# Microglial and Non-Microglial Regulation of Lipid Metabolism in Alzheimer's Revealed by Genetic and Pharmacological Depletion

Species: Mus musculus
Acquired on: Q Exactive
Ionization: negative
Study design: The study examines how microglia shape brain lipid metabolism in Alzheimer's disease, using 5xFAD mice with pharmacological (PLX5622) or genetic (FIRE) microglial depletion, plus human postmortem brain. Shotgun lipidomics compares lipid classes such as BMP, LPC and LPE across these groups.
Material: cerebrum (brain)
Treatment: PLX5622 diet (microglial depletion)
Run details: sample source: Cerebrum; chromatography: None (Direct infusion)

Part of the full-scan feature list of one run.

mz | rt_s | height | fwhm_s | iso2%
858.925 | 147 | 7.3e3 | 8 | -
670.274 | 147 | 1.1e4 | 15 | -
870.556 | 147 | 9.7e3 | 5 | -
651.386 | 147 | 8.1e3 | 7 | -
808.929 | 148 | 6.8e3 | 4 | -
723.476 | 148 | 1.1e4 | 7 | -
855.499 | 148 | 1.0e4 | 8 | -
702.963 | 148 | 9.0e3 | 8 | -
643.446 | 148 | 7.6e3 | 6 | -
795.517 | 148 | 7.0e3 | 3 | -
839.504 | 149 | 1.2e4 | 5 | -
869.514 | 149 | 1.0e4 | 6 | -
566.236 | 149 | 9.8e3 | 6 | -
584.962 | 149 | 9.1e3 | 13 | -
565.115 | 149 | 8.9e3 | 14 | -
631.505 | 149 | 8.7e3 | 10 | -
950.507 | 149 | 8.4e3 | 3 | -
754.440 | 149 | 6.5e3 | 4 | -
566.440 | 149 | 1.1e4 | 17 | -
875.926 | 149 | 8.4e3 | 8 | -
641.294 | 149 | 8.3e3 | 21 | -
554.968 | 149 | 8.0e3 | 10 | -
697.356 | 149 | 7.7e3 | 6 | -
607.224 | 150 | 7.0e3 | 6 | -
775.933 | 152 | 1.1e4 | 14 | -
908.922 | 152 | 8.0e3 | 5 | -
854.931 | 152 | 6.2e3 | 4 | -
700.498 | 152 | 8.3e3 | 6 | -
936.838 | 152 | 7.0e3 | 11 | -
854.494 | 153 | 1.2e4 | 7 | -
800.498 | 153 | 1.2e4 | 17 | -
670.274 | 153 | 1.0e4 | 26 | -
713.271 | 153 | 9.7e3 | 16 | -
621.354 | 153 | 9.2e3 | 46 | -
589.213 | 153 | 9.1e3 | 7 | -
725.936 | 153 | 8.7e3 | 3 | -
654.962 | 153 | 8.4e3 | 13 | -
795.231 | 153 | 8.3e3 | 8 | -
597.427 | 153 | 8.2e3 | 8 | -
701.529 | 153 | 8.2e3 | 4 | -
759.978 | 153 | 7.9e3 | 3 | -
894.941 | 153 | 7.9e3 | 18 | -
627.557 | 153 | 7.7e3 | 6 | -
809.550 | 153 | 7.7e3 | 5 | -
761.949 | 153 | 7.6e3 | 4 | -
573.106 | 153 | 6.6e3 | 6 | -
658.443 | 153 | 1.0e4 | 10 | -
807.548 | 153 | 9.2e3 | 19 | -
770.503 | 153 | 7.0e3 | 11 | -
567.272 | 153 | 6.5e3 | 6 | -
858.925 | 154 | 7.3e3 | 5 | -
869.564 | 155 | 9.7e3 | 27 | -
772.985 | 155 | 7.8e3 | 5 | -
696.264 | 155 | 8.5e3 | 12 | -
728.009 | 155 | 7.7e3 | 4 | -
660.539 | 155 | 5.6e3 | 5 | -
767.427 | 156 | 9.5e3 | 13 | -
876.621 | 156 | 9.2e3 | 10 | -
907.531 | 156 | 8.8e3 | 6 | -
752.397 | 156 | 7.5e3 | 6 | -
844.534 | 156 | 7.5e3 | 9 | -
854.931 | 156 | 7.5e3 | 8 | -
736.503 | 156 | 7.5e3 | 4 | -
994.526 | 156 | 7.4e3 | 5 | -
836.617 | 156 | 7.1e3 | 7 | -
745.555 | 156 | 7.1e3 | 6 | -
827.941 | 156 | 7.0e3 | 8 | -
870.556 | 156 | 6.9e3 | 7 | -
679.504 | 156 | 5.7e3 | 3 | -
660.279 | 156 | 1.0e4 | 31 | -
767.517 | 156 | 9.2e3 | 5 | -
978.787 | 156 | 7.6e3 | 4 | -
846.638 | 156 | 7.4e3 | 5 | -
759.464 | 157 | 1.1e4 | 14 | -
762.519 | 157 | 9.3e3 | 4 | -
636.332 | 158 | 1.1e4 | 10 | -
754.938 | 158 | 8.2e3 | 8 | -
767.563 | 158 | 6.4e3 | 5 | -
654.945 | 159 | 5.4e3 | 4 | -
624.951 | 160 | 1.1e4 | 17 | -
565.115 | 160 | 1.0e4 | 56 | -
849.639 | 160 | 5.4e3 | 6 | -
843.548 | 161 | 1.1e4 | 20 | -
771.429 | 161 | 1.1e4 | 21 | -
597.427 | 161 | 9.5e3 | 20 | -
784.484 | 161 | 8.9e3 | 7 | -
776.548 | 161 | 8.6e3 | 4 | -
834.484 | 161 | 8.6e3 | 5 | -
607.360 | 161 | 8.5e3 | 15 | -
727.508 | 161 | 8.1e3 | 8 | -
703.402 | 161 | 7.0e3 | 6 | -
902.952 | 161 | 6.5e3 | 4 | -
573.106 | 161 | 6.3e3 | 4 | -
675.545 | 161 | 6.4e3 | 7 | -
812.540 | 162 | 9.1e3 | 3 | -
936.838 | 162 | 7.2e3 | 7 | -
798.533 | 163 | 6.8e3 | 9 | -
603.320 | 164 | 7.9e3 | 10 | -
829.514 | 164 | 1.2e4 | 15 | -
750.480 | 164 | 1.0e4 | 20 | -
989.775 | 164 | 1.0e4 | 14 | -
658.442 | 164 | 9.7e3 | 4 | -
779.576 | 164 | 9.5e3 | 27 | -
762.519 | 164 | 9.1e3 | 13 | -
675.939 | 164 | 8.3e3 | 13 | -
728.376 | 164 | 8.3e3 | 34 | -
828.453 | 164 | 8.0e3 | 13 | -
655.303 | 164 | 7.8e3 | 5 | -
793.360 | 164 | 7.6e3 | 5 | -
813.544 | 164 | 7.4e3 | 19 | -
758.531 | 164 | 7.0e3 | 4 | -
911.559 | 164 | 6.6e3 | 12 | -
818.951 | 164 | 6.3e3 | 8 | -
846.556 | 165 | 1.1e4 | 14 | -
697.356 | 165 | 7.0e3 | 7 | -
606.250 | 165 | 6.4e3 | 6 | -
841.499 | 166 | 1.2e4 | 14 | -
615.521 | 166 | 8.7e3 | 12 | -
856.466 | 166 | 8.5e3 | 5 | -
767.517 | 166 | 8.3e3 | 7 | -
978.787 | 166 | 7.8e3 | 5 | -
861.592 | 166 | 6.1e3 | 7 | -
840.563 | 166 | 9.3e3 | 53 | -
854.932 | 166 | 6.0e3 | 6 | -
573.491 | 166 | 6.0e3 | 6 | -
960.787 | 167 | 1.2e4 | 19 | -
783.491 | 167 | 8.1e3 | 12 | -
674.395 | 167 | 6.7e3 | 9 | -
790.937 | 167 | 9.0e3 | 18 | -
954.839 | 169 | 8.4e3 | 32 | -
697.356 | 169 | 6.6e3 | 17 | -
784.949 | 170 | 8.5e3 | 28 | -
727.506 | 171 | 7.1e3 | 4 | -
767.427 | 171 | 9.7e3 | 18 | -
838.538 | 171 | 7.8e3 | 10 | -
895.439 | 172 | 1.2e4 | 8 | -
777.358 | 172 | 8.9e3 | 25 | -
745.556 | 172 | 8.7e3 | 14 | -
795.231 | 172 | 8.6e3 | 18 | -
717.524 | 172 | 8.4e3 | 13 | -
870.556 | 172 | 8.2e3 | 10 | -
654.946 | 172 | 7.8e3 | 6 | -
843.528 | 172 | 7.7e3 | 15 | -
713.271 | 172 | 7.3e3 | 11 | -
664.425 | 172 | 7.3e3 | 5 | -
825.576 | 172 | 6.8e3 | 6 | -
815.561 | 172 | 6.7e3 | 7 | -
854.495 | 172 | 6.7e3 | 7 | -
567.434 | 172 | 6.6e3 | 13 | -
627.558 | 172 | 6.1e3 | 4 | -
605.227 | 172 | 1.1e4 | 14 | -
657.532 | 172 | 1.1e4 | 15 | -
800.498 | 172 | 9.9e3 | 8 | -
703.402 | 172 | 9.0e3 | 7 | -
759.464 | 172 | 9.0e3 | 4 | -
840.507 | 172 | 8.8e3 | 5 | -
781.532 | 172 | 7.5e3 | 10 | -
793.360 | 172 | 6.9e3 | 4 | -
756.934 | 172 | 5.7e3 | 5 | -
856.927 | 172 | 5.6e3 | 3 | -
764.342 | 173 | 1.1e4 | 15 | -
944.419 | 173 | 1.0e4 | 7 | -
695.411 | 173 | 8.6e3 | 6 | -
631.505 | 173 | 8.2e3 | 29 | -
679.504 | 173 | 8.1e3 | 6 | -
847.641 | 173 | 7.9e3 | 7 | -
695.462 | 173 | 7.6e3 | 14 | -
701.529 | 173 | 7.4e3 | 9 | -
920.330 | 173 | 6.5e3 | 9 | -
785.550 | 173 | 6.5e3 | 6 | -
786.562 | 173 | 6.5e3 | 4 | -
606.250 | 173 | 5.9e3 | 6 | -
858.925 | 173 | 1.1e4 | 6 | -
856.466 | 173 | 8.8e3 | 6 | -
847.560 | 173 | 7.5e3 | 6 | -
863.608 | 173 | 6.7e3 | 5 | -
696.263 | 175 | 7.2e3 | 6 | -
850.548 | 175 | 6.9e3 | 3 | -
589.213 | 175 | 6.2e3 | 4 | -
737.993 | 176 | 1.1e4 | 16 | -
767.562 | 176 | 7.1e3 | 6 | -
643.446 | 176 | 6.4e3 | 5 | -
760.985 | 176 | 1.0e4 | 21 | -
758.531 | 176 | 8.2e3 | 5 | -
767.517 | 176 | 8.0e3 | 16 | -
824.498 | 176 | 7.2e3 | 14 | -
856.568 | 176 | 6.4e3 | 3 | -
661.273 | 176 | 6.3e3 | 3 | -
668.325 | 176 | 6.3e3 | 3 | -
627.452 | 176 | 5.5e3 | 4 | -
809.550 | 176 | 4.9e3 | 3 | -
654.961 | 177 | 8.8e3 | 11 | -
735.978 | 177 | 7.8e3 | 12 | -
844.944 | 177 | 5.0e3 | 4 | -
590.949 | 179 | 1.0e4 | 36 | -
760.484 | 179 | 9.8e3 | 14 | -
846.637 | 179 | 9.4e3 | 6 | -
790.936 | 179 | 7.2e3 | 9 | -
874.836 | 180 | 8.6e3 | 4 | -
654.946 | 180 | 5.8e3 | 3 | -
